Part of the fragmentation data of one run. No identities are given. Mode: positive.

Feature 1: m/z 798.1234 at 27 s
160.0759	100
161.0792	14
177.1025	21
178.1042	2
622.0297	23
623.0295	3

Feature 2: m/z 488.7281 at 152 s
70.0668	3
120.0806	100
121.0831	6
129.0668	6
136.0754	3
158.0911	5
173.0564	4
175.1180	13
177.1012	12
191.1192	7
205.0962	4
255.1451	32
256.1520	5
272.1708	9
276.1332	11
288.0818	8
326.1848	5
343.2101	33
344.2080	7
359.1159	7
458.2399	9
459.2333	4

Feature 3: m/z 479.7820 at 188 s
86.0985	100
129.1021	30
136.0737	41
147.1138	91
159.1173	33
185.1659	75
187.0704	39
201.1301	31
229.1159	43
300.1557	30
315.1710	30
447.2550	27

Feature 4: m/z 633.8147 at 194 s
129.1010	4
136.0769	24
173.1283	4
186.1250	4
191.0844	4
201.1254	5
204.1359	10
206.0840	6
207.1138	5
233.0965	4
240.1389	4
245.0796	10
251.1024	100
252.1054	15
279.0979	25
316.1524	8
317.2166	10
320.1231	4
350.1326	10
407.1552	7
445.2017	4
561.2874	6

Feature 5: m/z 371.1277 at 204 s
106.0654	4
148.0760	41
149.0108	3
149.0811	12
166.0860	100
167.0903	8
200.0394	6
228.0316	14
231.1462	3
273.1608	4

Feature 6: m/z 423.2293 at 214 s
120.0800	16
124.0744	15
129.1007	4
131.0013	3
143.0816	6
180.1021	100
181.1053	14
207.1164	4
213.0867	3
303.1713	16
304.1736	4

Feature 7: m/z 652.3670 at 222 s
136.0772	12
175.1189	23
185.1649	100
186.1701	9
199.1073	36
209.0885	9
213.1589	94
214.1626	10
215.1384	17
227.1028	46
271.1745	9
288.2029	23
314.2033	16
328.1501	12
340.1870	21
488.2809	15
495.7672	59
496.2694	39
496.7698	14
546.2907	26
546.7866	16
643.3578	14

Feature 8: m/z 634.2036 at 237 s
120.0801	6
185.1324	3
318.1820	3
502.2643	4
518.2181	2
518.7737	5
519.2832	3
520.2729	6
536.2366	100
537.2407	38
538.2410	9
554.2524	14
555.2509	5
565.3029	2

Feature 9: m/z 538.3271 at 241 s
86.0975	4
148.0034	100
149.0084	7
484.2493	21
485.2587	6
502.2601	25
503.2646	10
504.2628	7
520.2676	12
521.2728	4
536.2325	4

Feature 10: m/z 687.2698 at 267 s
124.0810	3
166.0833	5
180.1016	42
181.1038	3
273.1284	4
299.1393	100
300.1445	20
301.1512	3
303.1705	68
304.1741	10
379.0978	3
380.1007	2
397.1079	36
398.1097	5
399.1127	3
438.2047	3
464.2173	24
465.2210	8
562.1906	6
589.3033	11
590.3080	4
622.0314	2

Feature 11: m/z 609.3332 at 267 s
124.0774	4
180.1021	100
181.1040	10
182.0784	6
197.0828	4
287.1363	6
303.1700	53
304.1740	12
317.1463	3
484.2448	3
485.2436	3
527.1984	4
545.2120	5
563.2382	4
564.2239	3

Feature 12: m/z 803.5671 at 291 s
323.2370	6
341.2477	100
342.2515	25
343.2560	3
355.2638	9
356.2667	3
359.2586	45
360.2614	12
373.2737	8
374.2789	3
377.2691	5
412.3066	4

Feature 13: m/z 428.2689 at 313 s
135.1165	4
145.0998	6
147.1159	5
159.1152	5
161.1325	5
173.1326	3
199.1475	6
213.1658	7
215.1737	3
245.1489	5
247.1708	6
254.2060	3
261.1854	3
337.2520	4
355.2640	100
356.2666	24
357.2676	4
373.2754	19
374.2780	4
393.2126	4
411.2215	10
412.2242	3

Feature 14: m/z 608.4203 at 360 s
135.1177	3
161.1326	3
163.1484	3
195.1383	4
215.1779	3
221.1535	4
247.1688	4
261.1849	3
275.1998	3
339.2710	4
357.2791	100
358.2824	28
359.2859	4
403.2703	3
412.2737	4
413.2369	4
431.2466	19
432.2502	5
449.2578	51
450.2605	14
467.2689	28
468.2729	8

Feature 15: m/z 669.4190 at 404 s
669.4199	100

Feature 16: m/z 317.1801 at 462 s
110.9768	7
128.9856	10
189.0436	6
297.1375	15
317.1795	100

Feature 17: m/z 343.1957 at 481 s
123.0132	5
146.9909	3
189.0445	4
201.0410	4
229.0745	5
241.0738	4
343.1949	100

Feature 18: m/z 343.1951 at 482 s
189.0435	4
201.0442	7
241.0770	5
343.1942	100

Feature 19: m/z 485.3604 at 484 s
187.0715	2
205.0831	1
321.2374	1
321.2779	14
322.2817	1
337.2070	2
483.3516	2
485.3613	100

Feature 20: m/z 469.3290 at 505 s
151.0749	2
172.0502	11
173.0550	5
187.0372	2
213.0869	4
319.2603	29
320.2637	4
368.3548	3
467.3191	7
469.3285	100

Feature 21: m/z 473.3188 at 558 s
249.0685	24
305.1311	64
306.1350	12
361.1914	100
362.1981	33
363.2037	7
417.2570	30
418.2563	8
471.3622	3
473.3175	7

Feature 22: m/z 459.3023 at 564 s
147.1157	8
159.0196	4
235.0511	72
236.0551	11
291.1141	100
292.1198	13
347.1783	91
348.1803	18
403.2397	7
457.3544	4

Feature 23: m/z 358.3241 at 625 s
161.0968	4
163.1123	3
203.1433	15
204.1392	2
205.1564	5
217.1591	6
219.1740	100
220.1765	15
221.1804	2
259.2112	2
273.2216	12
274.2288	3
343.3016	15
344.3065	3
358.3228	4

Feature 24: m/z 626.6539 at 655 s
190.9024	20
413.9817	5
415.9761	5
416.9716	4
456.9888	7
457.9930	4
478.9869	7
541.0068	16
542.0175	10
559.0251	9
622.0328	4
623.0325	100
624.0342	73
625.0407	9

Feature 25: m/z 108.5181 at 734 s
57.9385	85
84.9475	17
87.0047	34
88.0055	17
90.9500	23
92.9486	23
97.0100	87
99.9486	100
101.9492	52
102.9585	21
106.0152	46

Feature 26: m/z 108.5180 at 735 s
57.9373	10
72.9390	27
87.0050	31
90.9483	61
96.0095	14
97.0111	8
99.9481	100
100.9456	11
101.9487	8

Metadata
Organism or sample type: Mus musculus
Acquired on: impact
Preparation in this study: C18 reversed-phase UHPLC, Bruker Maxis Impact QTOF, positive polarity data-dependent MS/MS; 5 µL injection; samples in 96-well plates.
Sample: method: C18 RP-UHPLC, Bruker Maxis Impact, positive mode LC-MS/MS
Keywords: GNPS, Metabolomics, mus musculus
Accession: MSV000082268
